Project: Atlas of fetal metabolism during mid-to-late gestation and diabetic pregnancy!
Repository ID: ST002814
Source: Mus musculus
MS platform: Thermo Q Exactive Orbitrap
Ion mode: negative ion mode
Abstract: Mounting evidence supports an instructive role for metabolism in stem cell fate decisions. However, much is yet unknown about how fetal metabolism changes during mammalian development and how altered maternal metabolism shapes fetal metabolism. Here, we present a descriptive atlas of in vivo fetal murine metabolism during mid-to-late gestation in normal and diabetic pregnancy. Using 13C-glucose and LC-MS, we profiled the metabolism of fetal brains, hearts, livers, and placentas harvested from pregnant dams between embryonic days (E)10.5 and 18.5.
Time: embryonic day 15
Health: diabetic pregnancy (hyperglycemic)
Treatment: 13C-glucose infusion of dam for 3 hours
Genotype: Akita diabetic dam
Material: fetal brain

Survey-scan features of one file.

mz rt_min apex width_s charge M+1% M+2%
158.943 13.52 4.9e4 311 - - -
220.935 13.52 3.2e4 279 - - -
308.057 13.52 2.5e4 232 - - -
196.927 13.52 1.7e4 207 - - -
182.935 13.58 8.9e4 85 - - -
209.101 13.58 8.0e4 27 - - -
118.950 13.58 4.2e4 269 - - -
249.094 13.58 2.2e4 24 - - -
315.065 13.58 1.6e4 24 - - -
152.925 13.58 1.6e4 187 - - -
293.083 13.58 1.5e4 27 - - -
182.974 13.63 5.6e4 161 - - -
194.939 13.63 2.7e4 280 - - -
182.976 13.63 2.5e4 555 - - -
136.948 13.63 2.2e4 263 - - -
184.936 13.63 1.6e4 57 - - -
320.895 13.69 1.7e4 218 - - -
286.012 13.69 1.5e4 193 - - -
94.991 13.74 2.5e5 48 - - -
310.901 13.74 2.4e4 145 - - -
182.946 13.74 2.2e4 27 - - -
182.895 13.80 6.3e4 31 - - -
260.873 13.86 1.8e5 28 - - -
170.995 13.86 1.3e5 293 - - -
118.941 13.86 1.2e5 28 - - -
282.855 13.86 5.8e4 24 - - -
378.842 13.86 2.3e4 28 - - -
192.918 13.86 2.0e4 269 - - -
300.853 13.86 1.8e4 24 - - -
358.849 13.86 1.7e4 21 - - -
322.847 13.86 1.6e4 31 - - -
240.895 13.86 1.4e4 28 - - -
182.930 13.92 3.8e4 74 - - -
411.088 13.92 3.0e4 117 - - -
139.005 13.92 2.3e4 279 - - -
471.960 13.92 1.7e4 21 - - -
182.979 14.03 2.0e4 106 - - -
174.946 14.09 4.0e4 159 - - -
208.933 14.15 2.7e4 142 - - -
407.900 14.21 3.4e4 222 - - -
358.837 14.21 3.2e4 49 - - -
388.890 14.21 1.8e4 229 - - -
484.878 14.21 1.6e4 84 - - -
158.924 14.27 1.7e5 28 - - -
340.839 14.27 1.3e5 25 - - -
183.029 14.27 1.0e5 55 - - -
206.046 14.27 7.7e4 317 - - -
362.821 14.27 4.3e4 25 - - -
178.914 14.27 3.3e4 25 - - -
182.997 14.27 2.7e4 18 - - -
95.004 14.27 2.5e4 93 - - -
182.981 14.27 2.0e4 46 - - -
384.803 14.27 1.7e4 21 - - -
380.819 14.27 1.7e4 21 - - -
182.955 14.33 8.0e4 91 - - -
94.954 14.45 2.1e4 81 - - -
183.027 14.51 7.1e4 39 - - -
182.896 14.51 6.2e4 39 - - -
184.987 14.51 3.2e4 35 - - -
268.070 14.51 2.3e4 270 - - -
182.927 14.51 1.6e4 18 - - -
430.872 14.63 1.5e4 239 - - -
122.966 14.68 1.9e5 149 - - -
184.951 14.68 2.3e4 64 - - -
94.969 14.68 2.1e4 71 - - -
398.823 14.80 7.7e4 25 - - -
198.908 14.80 1.8e4 25 - - -
313.930 14.80 1.5e4 99 - - -
209.892 14.86 2.8e4 25 - - -
297.152 14.86 1.4e4 283 - - -
262.906 14.92 1.6e4 115 - - -
235.953 15.10 7.2e4 167 - - -
184.934 15.10 3.0e4 112 - - -
184.952 15.10 2.3e4 60 - - -
148.960 15.10 2.1e4 267 - - -
165.942 15.10 1.4e4 294 - - -
140.964 15.22 1.1e5 304 - - -
123.945 15.27 1.5e4 56 - - -
280.904 15.39 2.0e4 288 - - -
141.965 15.39 1.5e4 301 - - -
182.930 15.45 4.2e4 45 - - -
94.968 15.45 1.9e4 38 - - -
158.975 15.56 2.1e4 298 - - -
132.983 15.56 1.7e4 263 - - -
184.891 15.62 1.7e4 38 - - -
406.901 15.67 1.5e5 226 - - -
182.895 15.67 5.5e4 38 - - -
176.941 15.73 2.8e4 301 - - -
388.853 15.73 1.5e4 180 - - -
184.987 15.79 3.1e4 101 - - -
182.979 15.85 2.3e4 34 - - -
182.944 15.85 1.9e4 35 - - -
182.898 15.91 7.7e4 17 - - -
251.946 15.91 3.1e4 205 - - -
94.954 15.91 1.8e4 31 - - -
188.953 15.91 1.5e4 223 - - -
182.937 15.96 9.0e4 69 - - -
182.955 15.96 7.6e4 76 - - -
392.862 15.96 4.9e4 205 1 21 -
184.951 15.96 2.3e4 176 - - -
